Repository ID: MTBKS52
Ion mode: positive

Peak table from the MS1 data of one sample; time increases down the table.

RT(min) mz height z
14.04 101.015 1.1e1 -
14.04 621.598 9.3e0 -
14.05 592.575 1.9e1 -
14.06 186.984 9.2e1 -
14.06 108.022 1.2e1 -
14.07 111.525 8.7e1 -
14.08 142.991 2.5e1 -
14.09 664.671 7.6e0 -
14.10 552.557 2.3e1 -
14.10 550.545 2.1e1 -
14.10 663.462 1.4e1 -
14.10 634.621 1.4e1 -
14.11 286.895 1.3e1 -
14.11 140.951 1.2e1 -
14.11 577.558 1.2e1 -
14.11 617.519 5.1e0 -
14.12 241.885 2.2e1 -
14.13 485.121 9.6e1 -
14.13 114.017 1.7e1 -
14.14 480.469 2.6e1 -
14.14 478.440 2.3e1 -
14.14 100.016 1.6e1 -
14.15 111.521 8.1e1 -
14.15 554.530 1.5e1 -
14.15 537.489 1.0e1 -
14.16 180.979 1.3e1 -
14.16 577.578 1.1e1 -
14.16 648.648 1.7e1 -
14.16 663.530 1.4e1 -
14.16 644.630 1.2e1 -
14.17 604.575 2.6e1 -
14.17 492.438 2.0e1 -
14.18 144.987 2.3e1 -
14.18 582.563 1.6e1 -
14.20 553.556 1.3e1 -
14.21 563.547 1.1e1 -
14.21 142.994 2.2e1 -
14.22 712.481 5.7e1 -
14.23 139.994 6.2e1 -
14.23 145.957 3.8e1 -
